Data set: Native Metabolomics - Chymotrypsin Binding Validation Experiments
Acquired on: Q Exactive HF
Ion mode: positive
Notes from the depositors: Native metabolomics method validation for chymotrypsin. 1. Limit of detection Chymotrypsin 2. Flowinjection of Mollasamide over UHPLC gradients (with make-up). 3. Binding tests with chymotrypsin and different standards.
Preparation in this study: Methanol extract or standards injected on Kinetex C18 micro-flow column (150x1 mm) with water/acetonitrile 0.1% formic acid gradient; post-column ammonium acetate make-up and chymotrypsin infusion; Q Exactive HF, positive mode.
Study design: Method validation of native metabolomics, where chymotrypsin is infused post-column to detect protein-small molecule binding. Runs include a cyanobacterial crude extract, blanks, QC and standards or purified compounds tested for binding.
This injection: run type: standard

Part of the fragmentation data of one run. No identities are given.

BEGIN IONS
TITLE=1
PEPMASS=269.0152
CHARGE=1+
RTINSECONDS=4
73.0473 52
91.0582 77
93.0544 27
160.8185 12
217.0603 43
217.0874 37
228.9998 18
230.9992 21
254.9617 49
266.9984 100
END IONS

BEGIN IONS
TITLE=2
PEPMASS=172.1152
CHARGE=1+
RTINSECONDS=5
72.0450 2
72.9379 1
73.0476 23
89.0719 2
90.9482 1
91.0580 37
113.9641 4
116.9725 3
131.9745 4
172.1156 100
END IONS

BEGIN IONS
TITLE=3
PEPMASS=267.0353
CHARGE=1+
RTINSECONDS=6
73.0476 75
91.0581 100
225.0433 5
227.0227 10
229.0022 30
240.9476 6
247.0131 8
252.9833 22
265.0196 13
267.0359 14
END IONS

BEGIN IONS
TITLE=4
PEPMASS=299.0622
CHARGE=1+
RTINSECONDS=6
73.0477 10
91.0581 27
225.0431 10
227.0433 11
268.9972 31
283.0507 14
285.0284 100
286.0005 11
288.2508 12
299.0627 33
END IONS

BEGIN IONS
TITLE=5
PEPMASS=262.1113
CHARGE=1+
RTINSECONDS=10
70.9651 4
73.0477 28
73.0513 5
91.0580 41
143.1242 6
221.0839 9
239.0956 100
END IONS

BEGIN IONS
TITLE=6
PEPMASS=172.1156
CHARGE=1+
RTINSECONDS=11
72.0451 1
73.0476 20
89.0718 1
90.0749 1
91.0581 38
113.9640 3
114.0738 1
116.9722 4
131.9747 2
172.1157 100
END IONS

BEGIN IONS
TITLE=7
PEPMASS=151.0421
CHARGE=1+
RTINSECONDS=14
67.0550 27
75.0443 37
81.0705 55
91.0577 29
93.0547 54
95.0861 50
105.0704 67
109.0652 100
123.0806 33
151.0412 62
END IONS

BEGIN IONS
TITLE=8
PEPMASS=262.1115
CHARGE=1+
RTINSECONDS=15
73.0476 31
91.0581 52
96.9401 5
220.1338 9
220.1546 10
221.0863 6
239.0955 100
END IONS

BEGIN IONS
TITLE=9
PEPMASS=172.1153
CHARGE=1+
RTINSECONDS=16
57.0708 3
72.9379 5
73.0475 21
90.9486 2
91.0580 36
113.9640 17
116.9724 23
131.9748 13
139.0182 3
172.1155 100
END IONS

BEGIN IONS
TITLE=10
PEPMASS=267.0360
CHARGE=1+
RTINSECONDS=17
73.0476 74
91.0581 100
227.0237 11
229.0019 31
240.9466 6
247.0136 7
251.0060 7
252.9835 27
265.0200 20
267.0360 21
END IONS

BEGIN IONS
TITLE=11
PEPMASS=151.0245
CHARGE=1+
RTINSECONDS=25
67.0551 26
81.0706 32
95.0863 35
105.0709 35
109.0656 73
110.9982 22
117.9661 44
123.0808 35
128.0198 45
151.0246 100
END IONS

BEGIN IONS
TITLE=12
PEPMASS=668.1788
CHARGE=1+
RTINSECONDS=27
57.0710 11
73.0476 18
74.0972 100
91.0581 43
167.0561 15
216.9987 19
225.0442 8
239.0966 6
359.0298 12
360.0303 20
END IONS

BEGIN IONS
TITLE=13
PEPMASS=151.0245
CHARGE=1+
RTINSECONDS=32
73.0472 23
81.0706 35
95.0861 30
100.0246 22
109.0651 35
117.9663 23
123.0805 24
128.0194 39
148.9772 30
151.0244 100
END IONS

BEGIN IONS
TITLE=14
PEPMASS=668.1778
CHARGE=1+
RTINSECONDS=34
57.0708 12
73.0476 15
74.0972 100
75.1004 6
91.0581 37
92.0576 5
167.0560 12
285.0097 6
359.0295 12
360.0295 16
END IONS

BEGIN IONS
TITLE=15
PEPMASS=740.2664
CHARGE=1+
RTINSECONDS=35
57.0707 11
74.0972 100
133.0052 4
209.2523 4
217.7706 22
257.2762 4
303.3158 5
327.9821 5
END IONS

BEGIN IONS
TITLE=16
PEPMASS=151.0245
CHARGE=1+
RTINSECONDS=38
79.0548 22
81.0705 28
86.9937 22
91.0580 30
109.0655 45
109.1016 26
117.9666 32
128.0195 37
146.0301 26
151.0245 100
END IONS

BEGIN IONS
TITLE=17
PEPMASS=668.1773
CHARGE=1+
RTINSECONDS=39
57.0707 11
73.0475 15
74.0972 100
91.0580 38
167.0559 12
225.0438 11
282.0762 9
359.0317 14
360.0303 13
569.4618 8
END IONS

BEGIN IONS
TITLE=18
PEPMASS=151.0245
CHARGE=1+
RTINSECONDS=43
78.9179 19
81.0706 20
97.9483 24
100.0254 24
105.0704 36
109.0653 36
128.0195 47
151.0243 100
END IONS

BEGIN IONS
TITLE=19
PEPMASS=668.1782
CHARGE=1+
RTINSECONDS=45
57.0707 13
73.0474 12
74.0972 100
75.1004 5
91.0581 34
167.0561 10
221.0857 5
239.0945 5
359.0291 10
360.0298 13
END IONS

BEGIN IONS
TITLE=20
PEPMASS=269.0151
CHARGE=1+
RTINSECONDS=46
82.0424 62
115.8768 66
223.8050 97
227.0058 82
245.8863 100
266.9992 90
END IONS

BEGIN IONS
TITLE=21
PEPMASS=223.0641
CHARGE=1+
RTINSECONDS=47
91.0579 28
207.0343 19
209.0121 25
216.2279 24
217.7679 30
217.9023 19
220.2045 65
220.9298 73
221.0851 22
223.0636 100
END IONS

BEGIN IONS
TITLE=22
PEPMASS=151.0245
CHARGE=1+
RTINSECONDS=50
68.9829 13
82.0145 18
86.9934 19
100.0249 50
105.0039 33
118.0354 35
123.0139 9
128.0197 100
146.0302 45
151.0247 13
END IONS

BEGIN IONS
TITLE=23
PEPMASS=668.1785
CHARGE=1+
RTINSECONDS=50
57.0708 11
73.0475 15
73.9277 7
74.0972 100
75.1003 7
91.0579 37
167.0559 12
225.0429 6
359.0289 16
360.0307 17
END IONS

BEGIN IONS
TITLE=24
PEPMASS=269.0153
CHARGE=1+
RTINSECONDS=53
125.0593 22
173.7975 24
218.1823 100
235.9473 28
254.9640 28
266.9998 34
END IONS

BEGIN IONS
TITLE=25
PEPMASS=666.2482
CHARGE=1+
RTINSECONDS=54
57.0706 13
73.0109 3
73.9276 6
73.9549 5
74.0972 100
74.8894 3
226.8743 3
281.7796 3
296.8820 3
540.8855 4
END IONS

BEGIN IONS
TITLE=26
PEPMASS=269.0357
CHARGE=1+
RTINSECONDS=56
66.0428 5
89.9405 6
140.9942 71
156.9892 54
159.0048 78
174.9998 29
182.0210 4
184.9841 47
202.9947 100
226.0107 6
END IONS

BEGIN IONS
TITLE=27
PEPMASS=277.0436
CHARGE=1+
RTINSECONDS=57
66.0428 34
116.9667 6
144.9615 3
148.9883 3
182.0012 6
183.0076 28
197.9949 4
211.0026 100
234.0188 3
277.0438 4
END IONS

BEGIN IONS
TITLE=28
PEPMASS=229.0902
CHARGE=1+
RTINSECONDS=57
66.0428 12
145.0383 3
163.0489 100
186.0651 3
210.0734 2
229.0901 15
END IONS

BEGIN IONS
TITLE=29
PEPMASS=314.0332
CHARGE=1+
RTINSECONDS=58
68.0569 100
71.9301 6
156.9897 11
166.9746 4
174.9999 7
184.9854 15
202.9946 4
229.9819 40
230.0180 4
247.9929 9
END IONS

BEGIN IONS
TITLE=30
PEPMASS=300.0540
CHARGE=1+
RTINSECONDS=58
68.0569 57
156.9895 75
169.9970 46
171.9762 57
174.9997 51
186.9997 92
188.0075 40
189.9867 100
216.0024 96
234.0122 57
END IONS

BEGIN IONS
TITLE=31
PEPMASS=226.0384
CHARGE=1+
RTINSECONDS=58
140.9940 22
156.9892 19
159.0031 18
159.9977 100
160.0144 20
178.0397 26
191.9873 75
199.0002 59
202.9947 15
226.0405 20
END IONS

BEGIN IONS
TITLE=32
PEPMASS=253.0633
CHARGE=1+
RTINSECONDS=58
66.0428 8
68.0387 4
84.9604 94
102.9708 12
169.0117 25
184.9962 4
187.0014 6
187.0222 100
205.0328 19
210.0384 4
END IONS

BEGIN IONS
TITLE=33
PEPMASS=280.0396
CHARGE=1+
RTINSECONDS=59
66.0426 6
67.9090 7
67.9329 6
68.0569 100
68.8808 4
186.0029 12
211.0019 4
213.1708 4
213.9986 65
214.8307 5
END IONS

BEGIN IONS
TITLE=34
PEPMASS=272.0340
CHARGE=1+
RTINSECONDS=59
85.0595 20
143.9924 46
162.0030 77
174.9763 32
186.9995 30
187.9825 18
189.9866 24
192.9866 53
205.9931 100
210.9969 17
END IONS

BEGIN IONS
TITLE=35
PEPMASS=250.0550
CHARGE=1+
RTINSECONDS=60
66.0428 37
116.9666 8
183.0076 31
184.0140 100
185.0151 5
218.0315 4
END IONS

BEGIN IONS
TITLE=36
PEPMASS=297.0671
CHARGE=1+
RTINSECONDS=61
66.0428 43
91.0582 7
140.9941 14
156.9892 9
159.0047 9
213.0153 72
231.0260 100
254.0426 6
267.0002 11
283.0311 32
END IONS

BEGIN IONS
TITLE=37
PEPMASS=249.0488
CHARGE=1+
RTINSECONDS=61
66.0428 42
116.9667 11
182.0125 3
183.0072 100
184.0139 63
217.0254 3
249.0518 6
END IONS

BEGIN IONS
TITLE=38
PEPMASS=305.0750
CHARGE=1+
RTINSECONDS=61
66.0428 56
172.9928 32
183.0080 3
223.8043 2
229.0971 2
238.9132 4
239.0339 100
262.0488 2
305.0740 3
END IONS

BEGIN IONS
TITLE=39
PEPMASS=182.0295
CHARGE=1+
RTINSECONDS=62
66.0429 3
80.9458 5
116.9667 14
130.9823 17
144.9979 13
154.9825 2
156.9984 6
159.0135 100
175.0088 4
182.0281 2
END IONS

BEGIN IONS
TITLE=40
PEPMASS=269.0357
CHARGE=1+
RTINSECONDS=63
66.0428 9
89.9405 5
140.9941 66
156.9891 51
159.0047 73
174.9997 27
184.9840 47
202.9720 7
202.9944 100
226.0107 6
END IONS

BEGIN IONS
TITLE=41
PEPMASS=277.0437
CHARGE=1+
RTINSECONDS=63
66.0428 35
80.9458 3
116.9667 6
144.9614 3
182.0010 5
183.0076 26
197.9947 4
211.0026 100
234.0188 3
277.0436 5
END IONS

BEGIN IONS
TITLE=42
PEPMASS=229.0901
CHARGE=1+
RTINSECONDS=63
66.0428 13
145.0384 3
163.0490 100
186.0652 3
210.0731 3
229.0901 15
END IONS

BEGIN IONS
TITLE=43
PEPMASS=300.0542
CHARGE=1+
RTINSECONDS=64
68.0569 59
156.9896 70
169.9969 42
171.9763 61
174.9998 48
186.9997 100
188.0075 48
189.9868 95
216.0025 99
234.0123 52
END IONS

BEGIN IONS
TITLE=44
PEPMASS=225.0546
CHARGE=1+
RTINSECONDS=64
130.9822 17
144.9978 27
157.0793 11
158.0379 21
158.0541 16
159.0135 100
159.9812 13
159.9976 23
160.9833 12
225.0537 13
END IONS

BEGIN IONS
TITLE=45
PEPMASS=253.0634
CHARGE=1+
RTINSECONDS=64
66.0428 9
68.0387 4
84.9604 83
102.9708 11
169.0116 23
185.0040 4
187.0011 8
187.0223 100
205.0329 20
210.0383 6
END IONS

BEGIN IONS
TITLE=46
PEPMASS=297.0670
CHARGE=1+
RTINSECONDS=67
66.0428 39
91.0580 18
140.9943 12
159.0046 14
213.0152 72
216.8383 15
231.0261 100
266.9997 20
281.0504 11
283.0310 69
END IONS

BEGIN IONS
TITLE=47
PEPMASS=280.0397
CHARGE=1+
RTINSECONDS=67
50.0147 3
66.0428 6
68.0569 100
85.0596 9
184.9960 4
186.0031 11
199.9824 3
212.0033 4
213.9987 61
280.0408 4
END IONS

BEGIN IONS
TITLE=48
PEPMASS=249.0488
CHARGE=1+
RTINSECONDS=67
66.0428 41
80.9457 3
116.9668 11
183.0074 100
184.0140 63
217.0256 3
219.2075 3
225.9949 2
249.0512 5
END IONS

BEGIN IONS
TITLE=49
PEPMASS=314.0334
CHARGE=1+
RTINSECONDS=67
66.0427 7
68.0569 100
156.9894 27
174.9997 17
184.9858 15
220.2604 6
229.9817 41
230.0179 14
247.9921 9
248.0288 5
END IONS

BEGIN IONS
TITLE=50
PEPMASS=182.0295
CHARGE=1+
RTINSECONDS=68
80.9458 5
116.9667 14
130.9822 18
131.9536 2
144.0017 2
144.9978 14
156.9980 7
159.0135 100
168.0141 2
175.0085 4
END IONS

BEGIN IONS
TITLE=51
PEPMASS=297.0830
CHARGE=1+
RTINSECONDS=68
66.0428 37
73.0476 18
91.0580 19
212.9825 7
213.0153 46
225.0435 12
231.0260 64
266.9992 34
281.0528 11
283.0310 100
END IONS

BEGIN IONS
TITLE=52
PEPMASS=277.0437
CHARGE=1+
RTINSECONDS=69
66.0428 34
80.9457 2
116.9667 6
144.9617 3
182.0011 5
183.0076 28
197.9947 4
211.0026 100
234.0187 4
277.0433 5
END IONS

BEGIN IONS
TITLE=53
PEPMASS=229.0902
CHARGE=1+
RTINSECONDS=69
66.0429 13
145.0382 3
163.0490 100
186.0651 3
210.0744 3
229.0901 16
END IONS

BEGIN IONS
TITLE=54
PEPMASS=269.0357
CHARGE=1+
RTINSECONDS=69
66.0428 5
89.9406 5
140.9941 66
156.9891 50
159.0047 78
174.9997 29
182.0205 4
184.9840 43
202.9946 100
226.0107 5
END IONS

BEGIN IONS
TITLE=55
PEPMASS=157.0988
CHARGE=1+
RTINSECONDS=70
66.0428 44
72.9379 7
73.0476 44
90.9483 5
91.0580 86
123.9596 7
128.9870 6
138.9468 5
141.9704 16
157.0988 100
END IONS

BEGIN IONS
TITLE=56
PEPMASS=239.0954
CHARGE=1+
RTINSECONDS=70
66.0429 41
91.0581 23
116.9667 27
130.9821 44
144.9976 47
172.9927 100
173.0420 26
197.0233 53
211.0394 59
239.0966 63
END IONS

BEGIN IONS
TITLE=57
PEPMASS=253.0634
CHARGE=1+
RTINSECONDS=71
66.0429 14
84.9604 96
102.9708 9
144.9984 7
169.0113 22
187.0226 100
197.1182 6
205.0006 9
205.0330 22
208.9843 9
END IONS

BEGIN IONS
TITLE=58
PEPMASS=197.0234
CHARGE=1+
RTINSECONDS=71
66.0428 57
80.9458 6
85.0595 9
116.9665 22
130.9821 50
149.0123 7
152.9835 5
165.9732 8
183.0075 35
197.0233 100
END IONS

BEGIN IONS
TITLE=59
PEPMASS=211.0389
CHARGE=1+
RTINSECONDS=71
66.0428 43
80.9458 6
116.9666 19
130.9823 64
144.9978 51
147.0109 5
165.9729 9
183.0077 21
197.0233 100
211.0391 22
END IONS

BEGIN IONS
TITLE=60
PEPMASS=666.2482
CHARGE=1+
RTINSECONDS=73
57.0706 10
73.9299 8
73.9566 5
74.0971 100
280.2916 4
381.0284 4
432.7967 5
460.3124 4
611.2482 5
627.8204 4
END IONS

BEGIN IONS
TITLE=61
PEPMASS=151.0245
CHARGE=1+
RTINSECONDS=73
75.0444 29
95.0866 36
100.0252 24
107.0863 23
109.0654 53
123.0803 30
128.0193 66
146.0302 25
151.0245 100
END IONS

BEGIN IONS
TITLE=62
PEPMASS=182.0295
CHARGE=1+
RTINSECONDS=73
80.9458 6
116.9667 16
130.9823 21
139.9828 3
144.0017 5
144.9978 14
156.9978 7
159.0135 100
175.0088 4
182.0294 2
END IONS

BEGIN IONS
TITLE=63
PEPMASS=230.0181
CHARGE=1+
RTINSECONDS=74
55.9354 10
66.0428 31
68.0569 100
71.9302 9
85.0594 11
90.9488 7
138.9483 11
156.9892 84
174.9999 76
230.0195 8
END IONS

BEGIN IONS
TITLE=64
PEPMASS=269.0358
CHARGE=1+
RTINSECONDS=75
90.9484 5
140.9941 56
156.9893 43
159.0048 75
174.9996 32
184.9841 36
201.0233 6
202.9947 100
203.0189 6
219.7530 8
END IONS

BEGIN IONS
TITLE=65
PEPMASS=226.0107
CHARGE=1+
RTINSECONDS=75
140.9941 53
156.9889 50
159.0038 57
186.9905 24
198.0246 23
199.0001 29
202.9948 30
205.0012 100
212.0406 67
217.7968 45
END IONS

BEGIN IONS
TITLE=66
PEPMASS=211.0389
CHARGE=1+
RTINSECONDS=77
66.0428 46
116.9665 16
130.9822 87
144.9979 59
164.9849 13
183.0077 21
187.0083 20
188.0012 12
197.0233 100
211.0392 25
END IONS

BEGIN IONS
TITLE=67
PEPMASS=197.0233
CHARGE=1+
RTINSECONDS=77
66.0428 47
85.0596 7
116.9666 22
130.9821 52
131.9823 8
165.9736 7
172.0148 7
172.9931 8
183.0075 31
197.0234 100
END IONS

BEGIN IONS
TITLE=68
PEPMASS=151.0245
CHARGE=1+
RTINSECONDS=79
81.0705 17
90.0521 15
95.0861 22
100.0252 15
105.0703 19
109.0653 33
128.0193 36
146.0300 18
148.9779 17
151.0244 100
END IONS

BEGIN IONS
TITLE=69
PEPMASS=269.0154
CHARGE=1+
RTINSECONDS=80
140.9938 60
156.9889 47
159.0046 64
174.9993 33
184.9833 41
202.9948 100
216.8901 14
223.8099 17
245.8868 22
END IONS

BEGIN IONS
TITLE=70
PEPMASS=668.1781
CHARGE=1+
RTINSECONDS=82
57.0707 13
73.0475 24
74.0972 100
91.0581 61
167.0556 17
217.7920 9
217.8179 10
225.0437 8
359.0289 21
360.0312 25
END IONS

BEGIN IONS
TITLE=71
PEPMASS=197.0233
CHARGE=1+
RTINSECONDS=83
66.0428 51
116.9669 23
130.9822 55
131.9824 12
165.9730 9
172.0148 10
172.9931 19
173.9938 7
183.0071 30
197.0235 100
END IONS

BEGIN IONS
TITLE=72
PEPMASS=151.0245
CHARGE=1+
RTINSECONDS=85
66.9734 16
91.0588 23
95.0862 18
105.0040 22
105.0693 19
109.0655 46
128.0194 34
146.0297 29
151.0248 100
END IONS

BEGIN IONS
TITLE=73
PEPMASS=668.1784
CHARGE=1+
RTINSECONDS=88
57.0706 10
73.0476 15
74.0972 100
75.1006 6
91.0581 47
167.0558 17
225.0436 8
239.0941 4
359.0302 18
360.0287 16
END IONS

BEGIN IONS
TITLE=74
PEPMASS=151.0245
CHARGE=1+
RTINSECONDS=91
73.0474 20
91.0583 17
105.0702 26
109.0653 32
116.9657 17
117.9666 18
123.0810 26
128.0201 32
146.0294 28
151.0246 100
END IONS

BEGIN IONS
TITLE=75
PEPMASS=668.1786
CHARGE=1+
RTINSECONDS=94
57.0707 13
73.0476 19
73.9297 7
74.0972 100
91.0581 42
167.0563 12
217.8068 15
225.0433 7
359.0290 16
360.0316 16
END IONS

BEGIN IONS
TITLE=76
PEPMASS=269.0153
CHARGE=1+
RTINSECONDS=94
60.9524 65
112.0231 68
197.2004 59
217.8920 69
223.8357 78
235.8999 100
261.1732 72
263.9037 63
267.0010 71
END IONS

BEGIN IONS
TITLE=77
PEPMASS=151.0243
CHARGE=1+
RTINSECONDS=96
81.0704 22
91.0576 25
105.0701 25
109.0651 32
116.9663 18
118.0349 19
128.0198 56
140.9827 27
148.9776 21
151.0245 100
END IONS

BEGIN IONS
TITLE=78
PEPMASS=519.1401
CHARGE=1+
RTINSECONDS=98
73.0475 22
91.0580 48
149.0450 13
166.0192 20
167.0557 62
168.1016 19
283.0310 16
294.1149 13
299.0620 100
344.9770 31
END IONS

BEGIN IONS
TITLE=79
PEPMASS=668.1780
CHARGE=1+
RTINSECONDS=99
57.0707 12
73.0475 13
74.0972 100
91.0580 38
149.0445 5
167.0557 14
220.0615 9
225.0428 7
359.0298 18
360.0293 15
END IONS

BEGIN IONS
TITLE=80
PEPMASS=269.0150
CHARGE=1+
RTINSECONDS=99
74.0970 69
155.0823 44
217.8906 49
223.1613 44
235.9016 78
245.8868 100
266.9989 55
END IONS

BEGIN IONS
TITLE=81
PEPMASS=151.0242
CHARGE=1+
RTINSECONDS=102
91.0583 19
93.0551 21
95.0497 18
95.0864 25
105.0039 19
109.0657 46
117.9664 26
128.0207 27
146.0299 18
151.0248 100
END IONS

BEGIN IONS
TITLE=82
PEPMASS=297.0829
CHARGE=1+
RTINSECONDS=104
73.0475 19
91.0579 29
266.9988 36
280.7239 30
281.0525 18
283.0307 100
287.9840 18
291.6875 19
294.1056 66
295.2228 20
END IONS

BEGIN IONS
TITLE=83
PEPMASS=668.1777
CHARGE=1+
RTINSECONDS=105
57.0707 9
73.0475 16
74.0972 100
91.0581 42
167.0560 14
225.0435 10
285.0103 7
286.0099 6
359.0282 17
360.0280 17
END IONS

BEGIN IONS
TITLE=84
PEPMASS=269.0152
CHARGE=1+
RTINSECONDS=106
56.9015 65
184.0728 66
223.8269 100
END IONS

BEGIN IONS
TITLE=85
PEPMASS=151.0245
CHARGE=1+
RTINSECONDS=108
89.0597 24
91.0575 19
93.0369 20
109.0651 55
109.1024 23
117.9660 24
118.0356 26
123.0807 20
128.0196 41
151.0240 100
END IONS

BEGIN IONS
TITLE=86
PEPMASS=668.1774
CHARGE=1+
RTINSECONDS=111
57.0708 13
73.0476 15
74.0972 100
91.0580 38
167.0558 15
225.0430 7
239.0943 6
303.3358 8
359.0290 15
360.0291 13
END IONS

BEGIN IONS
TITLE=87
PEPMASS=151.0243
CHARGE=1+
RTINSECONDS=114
67.0686 39
69.0707 39
109.0665 48
117.9670 53
126.9342 50
128.0188 61
151.0249 100
END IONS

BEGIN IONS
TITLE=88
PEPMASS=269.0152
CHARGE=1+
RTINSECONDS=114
65.0499 52
67.0218 52
151.1672 55
223.8431 69
235.9022 100
245.8857 84
END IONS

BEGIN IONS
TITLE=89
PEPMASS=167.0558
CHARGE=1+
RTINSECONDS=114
143.1447 5
143.9765 10
148.1690 6
149.0453 12
149.9291 6
151.0242 6
162.9411 11
163.9576 7
164.9796 17
167.0558 100
END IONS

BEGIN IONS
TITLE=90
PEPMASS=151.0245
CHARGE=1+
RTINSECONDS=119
73.0476 35
95.0860 28
95.9898 26
100.0248 31
109.0651 31
116.9666 32
117.9666 29
136.0520 28
138.8719 29
151.0246 100
END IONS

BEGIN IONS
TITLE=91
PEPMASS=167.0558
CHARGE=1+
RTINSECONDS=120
73.0479 2
114.9720 2
115.9706 3
116.9667 5
128.9868 4
138.9866 2
143.9768 11
149.0455 14
151.0245 7
167.0558 100
END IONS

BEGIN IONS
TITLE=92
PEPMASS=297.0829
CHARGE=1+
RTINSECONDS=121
91.0577 22
266.9987 41
269.1229 22
280.7428 51
283.0308 100
285.3471 48
286.9004 26
289.2692 21
291.6789 51
294.1061 22
END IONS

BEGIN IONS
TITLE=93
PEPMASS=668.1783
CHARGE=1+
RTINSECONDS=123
57.0708 13
73.0477 15
74.0972 100
75.1004 7
91.0580 42
167.0561 14
225.0446 11
285.0100 6
359.0305 13
360.0289 17
END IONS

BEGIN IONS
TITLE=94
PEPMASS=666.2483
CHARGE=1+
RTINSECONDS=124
57.0708 16
70.9528 4
74.0971 100
75.0339 21
96.0251 4
106.0728 5
449.4192 8
END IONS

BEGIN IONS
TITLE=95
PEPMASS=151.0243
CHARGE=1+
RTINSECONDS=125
91.0585 19
93.0546 17
95.0505 16
95.0862 17
109.0655 31
123.0809 14
128.0195 33
146.0301 16
148.9780 15
151.0249 100
END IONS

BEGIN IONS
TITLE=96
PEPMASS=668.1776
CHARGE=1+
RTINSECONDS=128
57.0708 11
73.0476 15
74.0972 100
91.0581 35
167.0558 15
225.0446 5
239.0950 8
303.3140 5
359.0297 15
360.0300 18
END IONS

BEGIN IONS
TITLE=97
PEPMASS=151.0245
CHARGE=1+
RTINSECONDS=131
91.0578 21
93.0547 20
95.0863 19
100.0247 32
109.0653 22
117.9664 22
128.0194 40
146.0301 26
148.9772 26
151.0246 100
END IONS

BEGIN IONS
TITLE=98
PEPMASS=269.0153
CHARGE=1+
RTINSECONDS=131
74.0970 77
223.8389 100
253.9569 87
END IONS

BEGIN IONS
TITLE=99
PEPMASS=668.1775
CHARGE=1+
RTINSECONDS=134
57.0707 9
73.0475 15
74.0971 100
91.0581 42
167.0559 16
220.7795 5
220.7988 6
225.0424 6
359.0277 20
360.0282 25
END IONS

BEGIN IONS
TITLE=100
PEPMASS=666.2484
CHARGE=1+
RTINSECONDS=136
57.0708 12
72.8747 6
74.0972 100
217.0640 12
446.2351 5
453.3846 5
619.9851 7
627.5885 5
643.0828 7
651.1081 6
END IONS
